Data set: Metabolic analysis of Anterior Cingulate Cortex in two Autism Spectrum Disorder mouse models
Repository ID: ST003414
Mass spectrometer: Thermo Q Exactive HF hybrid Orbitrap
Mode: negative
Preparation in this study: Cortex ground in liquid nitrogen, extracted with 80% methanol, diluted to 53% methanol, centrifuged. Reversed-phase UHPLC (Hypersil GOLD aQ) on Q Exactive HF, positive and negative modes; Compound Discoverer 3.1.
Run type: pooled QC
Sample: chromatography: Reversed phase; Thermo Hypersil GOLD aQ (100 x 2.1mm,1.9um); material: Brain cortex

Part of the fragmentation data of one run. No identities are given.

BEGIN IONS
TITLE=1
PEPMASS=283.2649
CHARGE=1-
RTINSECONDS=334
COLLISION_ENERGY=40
283.1918 1
283.2065 1
283.2651 100
283.3433 1
END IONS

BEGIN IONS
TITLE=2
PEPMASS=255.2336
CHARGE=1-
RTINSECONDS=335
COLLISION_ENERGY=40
255.1573 1
255.1637 1
255.2337 100
255.2971 1
END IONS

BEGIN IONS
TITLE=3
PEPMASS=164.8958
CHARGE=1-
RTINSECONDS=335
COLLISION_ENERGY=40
120.9227 7
123.0561 7
146.9727 7
149.0105 9
164.8961 100
END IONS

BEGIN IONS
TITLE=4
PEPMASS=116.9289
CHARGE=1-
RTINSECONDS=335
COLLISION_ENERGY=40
99.9261 34
100.9263 3
116.9289 100
END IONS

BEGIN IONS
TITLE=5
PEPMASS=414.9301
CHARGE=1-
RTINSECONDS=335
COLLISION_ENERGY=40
59.0140 100
85.0401 60
108.9514 63
145.9320 66
242.8063 60
END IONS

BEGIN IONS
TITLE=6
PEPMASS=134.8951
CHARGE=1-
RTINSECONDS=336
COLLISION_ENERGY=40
72.8900 1
99.9262 6
134.8950 100
END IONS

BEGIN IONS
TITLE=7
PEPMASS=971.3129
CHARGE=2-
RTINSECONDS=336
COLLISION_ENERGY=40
155.1802 26
187.1364 26
264.2254 26
284.9624 32
309.0431 27
390.0327 24
419.7378 28
971.3054 100
1141.7303 37
1161.5289 35
END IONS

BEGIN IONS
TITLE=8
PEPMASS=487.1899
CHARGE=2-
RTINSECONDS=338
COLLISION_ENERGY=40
101.1489 88
101.1566 74
126.5820 77
160.9137 80
180.4629 74
197.6818 70
339.7106 75
478.1899 100
793.6246 79
END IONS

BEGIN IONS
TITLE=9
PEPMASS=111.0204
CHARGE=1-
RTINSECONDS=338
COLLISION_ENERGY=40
61.9019 27
111.0204 100
END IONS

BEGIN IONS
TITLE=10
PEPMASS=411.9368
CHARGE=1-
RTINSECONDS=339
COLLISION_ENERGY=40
59.0140 100
235.9737 68
251.2040 13
302.3074 17
END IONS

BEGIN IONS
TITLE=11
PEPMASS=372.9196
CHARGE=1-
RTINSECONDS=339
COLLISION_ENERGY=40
54.0097 15
59.0140 100
76.8750 15
225.8811 16
234.9747 18
236.9740 21
242.2876 20
END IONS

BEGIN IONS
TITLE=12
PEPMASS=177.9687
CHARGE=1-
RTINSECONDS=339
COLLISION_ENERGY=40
59.0140 100
90.9239 4
91.9316 3
151.9528 3
END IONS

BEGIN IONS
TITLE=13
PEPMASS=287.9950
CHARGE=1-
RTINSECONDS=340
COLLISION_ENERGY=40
59.0140 100
112.4040 11
123.3859 9
130.4343 11
136.3509 12
150.7314 10
225.9718 10
250.5459 11
259.3700 11
274.0594 11
END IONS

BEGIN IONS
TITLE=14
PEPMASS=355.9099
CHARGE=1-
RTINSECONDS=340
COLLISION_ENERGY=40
59.0140 100
135.9581 78
177.9684 74
199.1008 52
279.0056 54
END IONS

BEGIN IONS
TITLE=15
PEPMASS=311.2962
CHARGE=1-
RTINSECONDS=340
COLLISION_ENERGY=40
52.4264 27
67.7148 26
70.9676 25
89.2755 26
254.8329 28
284.6451 31
311.2962 100
END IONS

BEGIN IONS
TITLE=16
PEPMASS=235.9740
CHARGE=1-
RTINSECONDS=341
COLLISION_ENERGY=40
59.0140 100
191.9845 7
208.9508 3
235.9741 5
END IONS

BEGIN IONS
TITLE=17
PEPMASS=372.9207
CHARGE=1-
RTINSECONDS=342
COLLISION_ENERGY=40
59.0140 100
73.9316 18
74.9439 15
123.9648 19
236.9721 20
237.9773 20
302.2834 35
END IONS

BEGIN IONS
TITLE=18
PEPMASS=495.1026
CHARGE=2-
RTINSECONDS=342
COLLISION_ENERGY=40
78.9590 100
97.2069 52
127.6969 51
143.0482 64
171.2713 61
194.0296 50
240.2652 61
302.2845 75
551.4063 54
827.8958 68
855.8903 71
882.4207 68
END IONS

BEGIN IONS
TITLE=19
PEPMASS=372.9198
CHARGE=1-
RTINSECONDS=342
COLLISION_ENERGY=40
59.0140 100
133.0199 14
207.7580 15
236.9743 19
292.7183 16
END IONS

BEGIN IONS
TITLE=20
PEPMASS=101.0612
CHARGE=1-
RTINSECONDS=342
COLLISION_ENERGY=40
99.9261 100
100.9264 34
100.9341 29
101.0612 66
END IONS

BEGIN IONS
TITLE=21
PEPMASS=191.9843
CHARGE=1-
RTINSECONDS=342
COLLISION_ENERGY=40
59.0141 100
107.9266 7
150.9349 2
191.9848 3
END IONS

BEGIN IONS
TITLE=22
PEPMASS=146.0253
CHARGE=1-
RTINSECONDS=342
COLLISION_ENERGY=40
129.9173 9
146.0249 100
END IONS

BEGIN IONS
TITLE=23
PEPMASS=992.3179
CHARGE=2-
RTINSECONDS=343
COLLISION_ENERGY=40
148.7620 20
195.1900 20
274.8575 22
283.3941 26
302.2991 45
643.1011 23
947.0853 26
962.2993 100
962.8033 71
END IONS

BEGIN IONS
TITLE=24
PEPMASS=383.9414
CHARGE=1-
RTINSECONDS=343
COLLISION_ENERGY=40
59.0140 100
103.8949 26
216.2092 33
217.8361 28
END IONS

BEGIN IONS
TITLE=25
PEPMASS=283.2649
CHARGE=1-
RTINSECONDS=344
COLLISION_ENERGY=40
283.1730 1
283.1857 1
283.2649 100
283.3217 1
283.3385 1
END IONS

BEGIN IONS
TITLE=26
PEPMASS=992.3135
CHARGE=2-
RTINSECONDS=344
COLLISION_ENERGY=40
212.3579 27
394.0858 31
962.3038 100
962.8105 81
971.3044 40
971.8123 38
1792.2783 28
END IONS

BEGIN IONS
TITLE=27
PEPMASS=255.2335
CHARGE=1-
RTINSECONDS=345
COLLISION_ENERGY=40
63.8077 1
255.2336 100
END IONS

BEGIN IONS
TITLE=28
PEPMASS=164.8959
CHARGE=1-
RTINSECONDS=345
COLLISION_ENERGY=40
65.9111 7
101.1353 9
120.9220 8
121.0647 7
164.8961 100
END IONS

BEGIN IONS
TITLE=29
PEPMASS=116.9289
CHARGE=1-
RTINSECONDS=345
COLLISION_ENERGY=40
99.9261 34
100.9262 3
116.9289 100
END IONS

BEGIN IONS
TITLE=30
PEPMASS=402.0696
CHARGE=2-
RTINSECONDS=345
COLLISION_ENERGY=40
66.0075 38
71.2557 53
74.0072 100
78.9590 60
120.6378 44
170.9636 42
END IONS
